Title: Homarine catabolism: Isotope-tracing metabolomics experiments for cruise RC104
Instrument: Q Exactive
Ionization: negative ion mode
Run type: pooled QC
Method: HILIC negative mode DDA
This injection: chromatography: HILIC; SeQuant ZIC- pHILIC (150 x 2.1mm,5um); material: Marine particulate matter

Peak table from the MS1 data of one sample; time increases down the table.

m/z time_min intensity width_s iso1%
244.9053 1.20 4.2e4 75 -
150.0662 1.20 4.0e4 6 -
65.9972 1.20 3.5e4 8 -
400.8672 1.20 2.7e4 51 -
108.0190 1.20 2.6e4 9 -
66.0084 1.20 2.4e4 13 -
144.0556 1.20 2.3e4 12 -
268.9241 1.20 1.4e4 16 -
297.1527 1.24 1.5e4 33 -
355.1872 1.26 1.2e4 20 -
212.0174 1.29 4.1e4 49 -
362.9694 1.29 1.9e4 18 -
268.9828 1.29 1.5e4 9 -
273.9168 1.31 1.3e4 12 -
401.0269 1.31 1.2e4 11 -
365.0598 1.33 5.7e4 11 -
315.0634 1.33 5.5e4 18 -
379.0757 1.33 1.6e4 15 -
417.0217 1.33 1.6e4 14 -
429.0722 1.36 2.9e4 16 -
445.2104 1.36 2.6e4 14 -
381.0546 1.36 1.2e4 9 -
287.0321 1.38 6.0e4 12 -
211.2788 1.38 4.7e4 27 -
130.0398 1.38 4.4e4 14 -
107.0431 1.38 4.0e4 16 -
146.0713 1.38 2.2e4 9 -
186.0776 1.38 2.2e4 8 -
168.9883 1.38 1.6e4 21 -
415.0566 1.38 1.5e4 14 -
249.1855 1.38 1.4e4 8 -
247.1699 1.40 8.9e4 18 19
145.0507 1.40 5.9e4 7 -
92.0241 1.40 5.9e4 12 -
317.2117 1.40 5.5e4 19 31
133.0508 1.40 4.4e4 7 -
387.1691 1.40 4.3e4 15 -
236.0956 1.40 3.3e4 9 -
163.0615 1.40 2.9e4 11 -
147.0665 1.40 2.8e4 14 -
287.1650 1.40 2.4e4 12 -
162.0663 1.40 1.9e4 11 -
177.0772 1.40 1.4e4 8 -
197.1538 1.43 2.8e4 16 -
293.2120 1.43 1.8e4 16 -
195.0688 1.43 1.6e4 7 -
317.0423 1.43 1.5e4 14 -
251.0507 1.43 1.4e4 7 -
267.1963 1.45 6.7e4 15 -
265.1806 1.45 6.4e4 13 -
329.1273 1.45 5.1e4 9 -
203.0130 1.45 2.5e4 8 -
249.1492 1.45 2.3e4 30 -
359.2224 1.45 2.1e4 20 -
213.1849 1.45 1.7e4 12 -
323.2223 1.45 1.3e4 12 -
170.9959 1.45 1.3e4 16 -
162.9813 1.47 4.6e4 19 -
261.1493 1.47 4.3e4 24 -
401.0871 1.47 2.4e4 18 -
353.0095 1.47 2.3e4 16 -
139.0164 1.47 2.2e4 15 -
93.0081 1.47 2.2e4 11 -
315.1962 1.47 1.5e4 22 -
123.0187 1.47 1.4e4 12 -
331.1546 1.47 1.3e4 9 -
379.1753 1.47 1.3e4 9 -
172.9569 1.47 1.2e4 12 -
61.0159 1.49 6.2e4 8 -
206.0776 1.49 5.5e4 13 -
331.1911 1.49 5.3e4 20 34
292.1997 1.49 2.4e4 11 -
118.9913 1.49 2.3e4 7 -
303.1598 1.49 2.2e4 26 -
331.0583 1.49 1.3e4 22 -
269.2119 1.51 5.1e4 20 25
281.1755 1.51 3.9e4 25 25
200.1729 1.51 3.9e4 13 -
185.1538 1.51 3.2e4 17 -
345.1703 1.51 1.8e4 25 -
294.1789 1.51 1.7e4 30 -
305.1755 1.54 7.7e4 24 -
283.1911 1.54 4.8e4 13 -
249.0318 1.54 3.4e4 11 -
253.1441 1.54 2.1e4 24 -
209.0942 1.54 2.1e4 8 -
313.1442 1.54 2.0e4 20 -
329.1753 1.54 1.4e4 26 -
61.0103 1.54 1.2e4 20 -
377.2328 1.56 3.3e4 14 -
225.1124 1.56 3.2e4 21 -
169.1224 1.56 2.2e4 25 -
375.2173 1.56 1.9e4 25 -
212.1228 1.56 1.8e4 44 -
319.1546 1.56 1.7e4 30 -
279.1598 1.58 8.6e4 25 25
165.0910 1.58 6.2e4 20 -
211.2787 1.58 6.0e4 9 -
173.1173 1.58 5.9e4 29 -
173.0045 1.58 4.2e4 12 -
